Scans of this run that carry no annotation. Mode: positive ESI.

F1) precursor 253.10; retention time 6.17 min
# over 50%
209.9682, 234.9171, 235.9684
# up to 15%
176.9622, 196.9797, 206.9415, 207.9338, 216.9601

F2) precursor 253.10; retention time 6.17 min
# over 50%
180.0807, 210.0914
# 15 to 50%
182.0966
# up to 15%
70.0696, 119.0860, 208.0756

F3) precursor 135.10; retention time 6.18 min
# over 50%
107.0008
# 15 to 50%
89.9308, 93.0111, 102.8816
# up to 15%
59.0000, 99.1176, 116.9443, 120.0359

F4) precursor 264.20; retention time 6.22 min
# over 50%
245.9650, 246.9521
# 15 to 50%
234.8508
# up to 15%
105.8490, 141.8226, 183.8904, 184.8613, 203.9651, 218.0650, 219.1274, 221.9838, 229.0227, 233.8974, 236.0147

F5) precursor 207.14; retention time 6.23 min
# over 50%
160.9499, 188.9718
# 15 to 50%
148.9758, 150.9821, 174.9621, 179.0536
# up to 15%
107.0036, 116.8496, 118.9482, 132.9713, 134.8964, 144.9680, 146.9197, 163.0125, 163.9516, 164.9715, 176.9666, 191.9647

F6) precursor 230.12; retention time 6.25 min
# over 50%
132.8828, 211.9306, 212.8665
# 15 to 50%
154.9635, 157.9927, 184.0244, 201.9089
# up to 15%
117.9880, 155.9101, 161.0576, 166.9221, 174.0251, 186.0490, 188.0063, 189.0831, 194.0142, 194.9325, 202.9928

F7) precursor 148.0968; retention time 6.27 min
# over 50%
106.8729
# 15 to 50%
107.9839, 119.9414, 132.0492
# up to 15%
81.0795, 90.9260, 105.0058, 122.0415, 132.8244

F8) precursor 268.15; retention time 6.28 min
# over 50%
250.0674, 250.9601
# 15 to 50%
222.0402, 237.8496
# up to 15%
106.9058, 108.9919, 141.8182, 142.9032, 143.9488, 144.9908, 207.9389, 211.9656, 226.1296, 232.1031, 232.9341, 235.9618, 236.8771, 239.9105

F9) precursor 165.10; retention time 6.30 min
# over 50%
122.9586, 146.9183
# 15 to 50%
92.8813, 104.9877, 118.9633, 136.9178
# up to 15%
90.9751, 91.9798, 122.0549, 134.9479, 147.8691

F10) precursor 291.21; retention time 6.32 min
# over 50%
248.0360, 260.1129, 273.0059
# 15 to 50%
126.0232, 165.9772, 231.0258, 245.0507, 249.0405, 273.8770
# up to 15%
150.9407, 177.0426, 190.9240, 216.8267, 227.0289, 228.9198, 247.0051, 255.0194, 263.0995

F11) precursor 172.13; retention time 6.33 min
# over 50%
139.8647, 153.9628
# 15 to 50%
88.8679, 89.9941, 127.9451, 154.9460
# up to 15%
71.9796, 72.9245, 97.9124, 109.0203, 111.8460, 125.9895, 135.8408, 136.9676, 143.9420

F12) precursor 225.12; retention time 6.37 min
# over 50%
181.0209, 206.9527
# 15 to 50%
110.8855, 178.9583
# up to 15%
148.9651, 151.0444, 166.0312, 167.0416, 179.8111, 181.9990, 189.1557, 192.9073, 197.0275, 207.8850

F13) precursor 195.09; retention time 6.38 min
# over 50%
176.9818
# 15 to 50%
137.9953, 148.9134, 150.9817, 163.0089
# up to 15%
88.9082, 120.9640, 124.9234, 133.0094, 135.0256, 138.8685, 152.9695, 159.0603, 166.9012, 177.9687, 179.9385

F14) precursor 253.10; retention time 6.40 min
# over 50%
209.9405
# 15 to 50%
234.9790, 235.8756
# up to 15%
176.8742, 189.1059, 196.9571, 206.9335, 207.9407, 216.9986

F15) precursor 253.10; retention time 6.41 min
# over 50%
210.0911
# 15 to 50%
208.0755
# up to 15%
69.9964, 106.0593, 119.0867, 121.0629, 140.1667, 147.1155, 149.9275, 180.0810, 202.2086, 219.0708, 232.0541, 236.2436, 250.8503

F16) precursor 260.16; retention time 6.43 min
# over 50%
115.9202, 182.8822
# 15 to 50%
156.8557, 218.0745, 241.9529, 242.9691
# up to 15%
86.0544, 98.0264, 132.0196, 140.9624, 154.9185, 214.0343, 216.0705, 224.9681, 231.9258

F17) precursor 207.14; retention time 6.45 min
# over 50%
150.8445, 160.9557, 188.9300
# 15 to 50%
88.8760, 132.9233, 144.9858, 163.0577, 165.0254, 178.9809, 191.9807
# up to 15%
137.0209, 146.9930, 149.0081, 170.9861, 175.0046, 175.8027, 176.8632, 189.9688

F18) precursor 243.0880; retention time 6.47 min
# over 50%
172.9339, 198.9452, 200.9229
# 15 to 50%
158.0714, 171.9399, 197.9443, 199.9966, 201.8829, 225.9417, 226.8943
# up to 15%
215.9352, 217.0391

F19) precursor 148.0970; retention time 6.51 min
# over 50%
106.9159
# 15 to 50%
78.8987, 132.8602
# up to 15%
132.0263

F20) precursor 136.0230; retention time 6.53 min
# over 50%
136.0213
# 15 to 50%
109.0103
# up to 15%
56.0788, 56.9171, 63.0682, 65.9407, 80.9919, 83.9085, 88.0212, 105.0439, 121.8916, 125.9891

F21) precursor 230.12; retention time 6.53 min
# over 50%
146.8418, 212.0070, 212.8883
# 15 to 50%
184.0590, 187.9202, 201.9724
# up to 15%
103.9603, 145.0041, 166.0174, 169.8867, 173.9573, 185.0628, 185.9656, 187.0172, 194.9751, 197.9111, 203.0585, 214.9446

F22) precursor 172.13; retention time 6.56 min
# over 50%
153.9757
# 15 to 50%
154.9632
# up to 15%
88.8902, 108.9497, 127.9396, 136.9556

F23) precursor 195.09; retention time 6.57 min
# over 50%
176.9158
# 15 to 50%
132.9311, 137.9653, 149.0421, 162.8846, 166.9825
# up to 15%
88.9697, 106.9920, 120.9324, 134.9553, 137.0647, 150.9265, 153.0170, 158.9594, 164.9211, 177.9217, 179.8569

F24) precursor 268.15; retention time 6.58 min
# over 50%
250.0175, 250.9406
# 15 to 50%
115.9382, 116.9417, 164.0874, 188.9934, 190.0374, 222.0790, 226.0274
# up to 15%
99.0561, 117.9928, 163.0209, 187.8569, 224.8986, 231.8999, 232.8760, 236.9884, 239.9596

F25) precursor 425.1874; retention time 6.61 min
# over 50%
377.1302, 407.1221
# 15 to 50%
126.0360, 389.1691
# up to 15%
207.0636, 335.0204, 341.1618, 379.0149, 381.1378, 393.0822, 408.0813, 408.6844

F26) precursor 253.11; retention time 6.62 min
# over 50%
234.9897
# 15 to 50%
207.0002, 235.9117
# up to 15%
170.9198, 176.9798, 189.1468, 192.9368, 196.9878, 209.0813, 210.1007, 211.0868, 217.0787, 220.9997, 224.9592

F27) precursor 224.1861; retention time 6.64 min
# over 50%
169.9297, 184.0646, 207.9733
# 15 to 50%
180.0307, 193.9340, 208.9990
# up to 15%
116.9576, 141.8685, 151.8672, 166.0978, 167.0472, 167.9887, 180.9170, 182.0627, 190.9963, 194.9633, 198.0586, 211.0467

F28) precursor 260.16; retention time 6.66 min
# over 50%
115.9231, 182.9100, 241.9546
# 15 to 50%
118.8945, 156.9852, 214.0185, 217.9238, 224.9503, 231.9025, 242.8896
# up to 15%
98.0144, 140.9003, 154.8909, 189.9687, 202.0144, 215.0874, 217.2120, 245.0934

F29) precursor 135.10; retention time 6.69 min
# over 50%
106.9382
# 15 to 50%
92.9033
# up to 15%
55.0833, 89.8682, 102.8637, 117.0429

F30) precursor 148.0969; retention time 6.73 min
# over 50%
131.8897
# 15 to 50%
104.8821, 106.9186, 122.0440, 123.0128, 132.9202
# up to 15%
78.8752

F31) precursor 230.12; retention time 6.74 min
# over 50%
187.8461, 211.9610, 212.9070
# 15 to 50%
146.8960, 173.9244, 201.9411, 203.0400
# up to 15%
89.9924, 97.8880, 127.8940, 151.9001, 165.9663, 167.0498, 170.0330, 173.0112, 184.0119, 187.0056, 215.0379

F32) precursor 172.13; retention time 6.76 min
# over 50%
154.0038
# 15 to 50%
154.8667
# up to 15%
84.8666, 85.8862, 108.9365, 125.9960, 127.9947

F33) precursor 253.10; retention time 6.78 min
# over 50%
209.9356
# 15 to 50%
234.9853
# up to 15%
166.9680, 176.9166, 207.0163, 208.0614, 235.9033

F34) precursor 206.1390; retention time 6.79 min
# over 50%
128.9071, 188.9132
# 15 to 50%
133.0345, 136.8506, 151.1041, 160.9500, 165.0113, 170.9883, 178.9750
# up to 15%
68.8869, 90.9512, 145.0346, 147.0347, 149.0019, 163.0044, 174.8489, 177.0870, 190.0685

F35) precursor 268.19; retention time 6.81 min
# over 50%
236.8406
# 15 to 50%
249.9120
# up to 15%
208.9022, 222.0951, 237.9516, 251.0298

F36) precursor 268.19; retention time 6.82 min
# over 50%
227.0565, 237.0406
# 15 to 50%
207.0662, 209.0451
# up to 15%
65.9008, 84.8832, 99.0911, 159.1128, 175.8193, 181.0478, 199.1215, 226.9136

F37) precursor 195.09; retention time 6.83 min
# over 50%
176.9105
# 15 to 50%
137.8654, 148.9335, 152.8729, 166.9625
# up to 15%
88.9402, 107.0731, 120.8700, 132.9948, 134.9111, 137.0505, 138.8694, 150.9924, 159.0277, 162.9886, 164.9644, 177.9606, 180.0186

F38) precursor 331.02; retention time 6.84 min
# over 50%
273.0230, 331.0240
# up to 15%
301.0807, 312.9742, 316.0313

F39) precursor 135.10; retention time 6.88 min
# over 50%
107.0366, 116.9594
# 15 to 50%
89.9222, 102.9773
# up to 15%
89.0592, 104.8643

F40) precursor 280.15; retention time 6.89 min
# over 50%
261.9781
# 15 to 50%
106.9261, 219.9324, 233.9882, 234.9602, 237.9357, 247.9975
# up to 15%
192.0431, 199.0529, 201.1599, 204.1031, 206.8490, 208.0468, 216.1240, 220.9671, 236.0350, 251.8571, 263.0643

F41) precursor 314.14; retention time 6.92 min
# over 50%
260.9339, 278.8074, 295.9538
# 15 to 50%
268.0410, 296.9406
# up to 15%
173.0073, 213.9792, 239.9443, 244.0371, 253.9804, 254.9235, 256.2475, 257.9354, 269.0382, 269.9828, 272.1373, 277.9245, 285.9486

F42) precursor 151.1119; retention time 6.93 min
# over 50%
124.8875, 134.9526
# 15 to 50%
95.0063, 106.9089, 108.8926, 110.9402, 120.9130, 135.9717
# up to 15%
71.0432, 83.9607, 92.9290, 97.0112, 109.8657

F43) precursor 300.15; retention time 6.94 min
# over 50%
282.0130
# 15 to 50%
210.8745, 254.1074, 265.0340, 283.0250
# up to 15%
213.8994, 215.0513, 228.1254, 234.0955, 236.0946, 238.1190, 239.9359, 241.0065, 256.1180, 258.0735, 264.1973, 268.0074, 271.9753

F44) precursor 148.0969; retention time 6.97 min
# over 50%
107.0654, 131.8533
# 15 to 50%
105.0270, 108.0446, 121.9646, 123.0231, 132.9641
# up to 15%
75.9512, 77.0833, 78.9493, 88.9415, 102.9629, 134.9318

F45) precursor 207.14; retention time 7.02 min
# over 50%
128.9575
# 15 to 50%
131.8551, 136.8260, 170.9637, 178.9250, 188.9052
# up to 15%
100.9006, 139.0128, 146.8714, 148.9678, 150.9272, 165.0490, 174.9020

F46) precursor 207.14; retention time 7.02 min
# over 50%
129.1181, 132.0321, 137.0634
# 15 to 50%
101.0867, 104.0007, 105.0069, 171.1397, 179.0851
# up to 15%
69.0303, 96.0553, 97.0616, 133.0384, 143.1079, 147.0283, 149.0956, 175.0602

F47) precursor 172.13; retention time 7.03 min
# over 50%
153.9302
# 15 to 50%
87.8643, 127.8722, 130.0337, 154.9149
# up to 15%
84.9029, 86.0287, 89.0018, 94.8682, 108.9271, 111.0631, 112.0898, 126.0190, 126.8958, 136.9356, 143.9603

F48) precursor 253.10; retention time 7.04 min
# over 50%
209.9456, 234.9686
# 15 to 50%
236.0032
# up to 15%
167.0742, 171.0448, 176.9087, 189.0686, 193.0043, 194.9363, 197.0654, 204.9892, 206.9590, 207.9968, 208.7863, 210.9936, 217.1020, 224.9053

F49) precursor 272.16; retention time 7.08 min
# over 50%
166.9428
# 15 to 50%
87.8706, 172.0040, 183.0970, 253.9302
# up to 15%
100.8893, 142.0656, 158.1354, 211.1039, 225.8933, 244.1472, 254.8935, 257.0375

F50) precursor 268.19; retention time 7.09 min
# over 50%
249.9356
# 15 to 50%
236.9963, 240.0021, 250.9252
# up to 15%
147.8840, 148.9588, 161.9692, 190.8948, 204.0576, 208.0979, 211.9926, 222.0467, 222.9914, 225.2214, 232.0979, 235.8983, 237.8580, 253.0594

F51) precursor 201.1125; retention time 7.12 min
# over 50%
156.8342, 184.9850
# 15 to 50%
174.8643
# up to 15%
129.9946, 137.0907, 146.9772, 158.9424, 160.8715, 186.0192

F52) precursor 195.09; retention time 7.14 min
# over 50%
176.9423
# up to 15%
110.9749, 134.9478, 137.8821, 139.0729, 148.9840, 151.0148, 152.9556, 162.9111, 166.9865

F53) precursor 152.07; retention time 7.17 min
# over 50%
119.8865, 134.9711
# 15 to 50%
133.9705
# up to 15%
106.9034, 108.9382, 109.8604, 116.9154, 124.0371

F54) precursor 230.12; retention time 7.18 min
# over 50%
187.9650, 212.9193
# 15 to 50%
211.9778
# up to 15%
90.0285, 144.8869, 169.9754, 173.9069, 184.0177, 194.9656, 197.9942, 202.0346

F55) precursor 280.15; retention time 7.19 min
# over 50%
261.9748
# 15 to 50%
234.0488, 247.9774, 262.9884
# up to 15%
211.9849, 220.0458, 231.0334, 234.9564, 243.9946, 251.9700

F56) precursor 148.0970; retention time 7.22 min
# over 50%
131.9942, 132.9960
# 15 to 50%
107.0144, 108.0407, 121.9683
# up to 15%
74.0916, 74.9585, 76.0375, 79.0709, 79.8943, 81.9995, 94.0490, 116.9545, 119.9570, 133.8710

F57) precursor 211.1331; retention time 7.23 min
# over 50%
165.9911, 169.9780, 193.9465
# 15 to 50%
90.8983, 126.0015, 184.0260, 195.1078
# up to 15%
127.0257, 133.9402, 137.0241, 138.1347, 139.9711, 148.0823, 151.9998, 156.1237, 166.9378, 179.9711, 197.0638

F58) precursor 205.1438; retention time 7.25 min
# over 50%
188.9282
# 15 to 50%
128.9465, 150.9104, 161.0750, 164.8865, 174.8750, 178.9429
# up to 15%
107.0425, 122.9809, 130.9385, 131.9233, 132.9453, 136.9382, 144.9970, 146.8770, 148.9743, 170.9993, 190.0762

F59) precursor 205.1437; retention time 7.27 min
# over 50%
188.9467
# 15 to 50%
128.9241, 150.9267, 160.9212, 164.9769
# up to 15%
71.8857, 123.0265, 125.0254, 130.8827, 133.0128, 137.0217, 145.0116, 147.0016, 148.9337, 170.9818, 174.9193, 178.9732, 190.0713

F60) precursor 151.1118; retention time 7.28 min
# over 50%
97.0066, 134.9204
# 15 to 50%
68.9395, 92.9130, 107.0451, 108.9496, 125.0034, 135.9110
# up to 15%
84.0417, 109.9048, 120.8891

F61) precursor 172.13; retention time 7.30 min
# over 50%
153.9020, 154.8753
# 15 to 50%
88.9658, 126.0267, 127.8498, 143.9855
# up to 15%
71.9780, 85.9724, 87.9736, 90.0757, 102.0526, 111.9019, 113.0359, 118.9303, 127.0171, 129.9990

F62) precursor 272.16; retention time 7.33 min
# over 50%
166.9627
# 15 to 50%
153.0233, 182.8587, 209.0771, 226.1006, 253.9617, 254.9820
# up to 15%
87.8943, 166.0578, 172.2018, 172.8494, 198.9606, 227.0342, 229.9629, 236.1492, 239.9957, 243.9820, 257.0738

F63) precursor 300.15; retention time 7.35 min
# over 50%
236.9478, 282.0310, 282.9641
# up to 15%
95.9240, 156.9418, 197.0704, 210.9921, 214.8731, 216.0742, 240.0142, 254.1497, 255.1159, 257.9962, 264.0783, 264.9654, 267.8440, 271.9463, 284.8429

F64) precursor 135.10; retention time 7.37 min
# over 50%
107.0762
# 15 to 50%
117.1592
# up to 15%
88.8333, 119.0523

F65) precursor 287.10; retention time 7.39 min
# over 50%
224.8375
# 15 to 50%
124.8338, 160.8245, 186.8389, 222.8686
# up to 15%
162.8282, 188.8619, 250.9166, 268.9537

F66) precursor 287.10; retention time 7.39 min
# over 50%
98.9839, 124.9996, 160.9763, 162.9735, 224.9658
# 15 to 50%
222.9690
# up to 15%
62.9987, 66.0768, 67.0068, 148.0271, 156.1489, 188.9897, 193.0762, 243.1629, 264.8712

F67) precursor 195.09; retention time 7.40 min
# over 50%
176.9435
# 15 to 50%
137.8490, 149.0163, 162.9949
# up to 15%
88.9030, 110.9964, 120.8604, 132.9899, 135.0069, 137.0334, 139.1157, 149.8515, 151.0718, 152.9677, 159.0373, 164.8386, 166.9100, 177.8943

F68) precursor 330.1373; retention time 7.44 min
# over 50%
313.0548
# up to 15%
256.9491, 261.0500, 267.0880, 271.1144, 272.0670, 272.9907, 285.0220, 287.1451, 295.0697, 299.1484, 303.1815, 313.7690

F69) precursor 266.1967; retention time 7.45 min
# over 50%
250.0229
# 15 to 50%
222.0596, 226.1113, 251.0243
# up to 15%
116.0583, 131.9126, 176.9779, 191.1061, 193.9980, 204.0228, 208.1107, 210.0624, 211.8911, 218.0404, 225.0009, 232.9846, 235.9222, 253.0874

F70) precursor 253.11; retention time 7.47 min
# over 50%
234.9796
# 15 to 50%
207.0510
# up to 15%
168.9221, 170.9366, 179.0243, 181.0934, 188.9696, 193.0464, 195.0424, 196.9795, 208.9984, 209.8721, 210.8195, 217.0192, 222.9184, 225.1498, 235.9873, 237.9892

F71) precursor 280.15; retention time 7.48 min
# over 50%
261.9500, 262.9622
# 15 to 50%
234.0669, 247.9675, 251.8543
# up to 15%
126.9721, 180.0605, 195.1362, 196.0258, 209.8320, 217.9575, 220.0414, 229.9617, 231.1338, 234.8971, 237.1045, 238.1031, 264.9735

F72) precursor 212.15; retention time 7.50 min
# over 50%
169.9627, 194.0026
# 15 to 50%
165.8609, 183.9525
# up to 15%
125.9167, 133.0789, 134.0986, 136.9775, 152.0116, 153.0602, 156.1303, 166.9583, 168.0925, 176.8091, 179.9469, 194.9629

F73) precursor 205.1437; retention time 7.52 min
# over 50%
188.9510
# 15 to 50%
128.9765, 151.0092, 160.9515, 164.9761, 174.9681
# up to 15%
71.9440, 123.0369, 131.9744, 132.8897, 136.8370, 145.0809, 146.9646, 149.0273, 162.9481, 171.0871, 178.9406, 191.9552

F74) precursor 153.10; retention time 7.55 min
# over 50%
134.9664
# 15 to 50%
94.9027, 96.8702, 106.9635, 108.9259, 110.8510, 124.9799, 135.8738
# up to 15%
68.9503, 81.0193, 83.0385, 83.9388, 84.9149, 92.9531

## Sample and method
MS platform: LTQ Orbitrap XL
Study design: Non-target screening of polar organic contaminants in Swiss wastewater effluent using high resolution MS/MS.
Preparation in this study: LC-HRMS/MS on LTQ Orbitrap XL, positive electrospray ionization mode.
Method: positive mode, LTQ Orbitrap XL
Material: wastewater effluent
Study: Characterising Swiss Wastewater with HR-MS/MS 2014
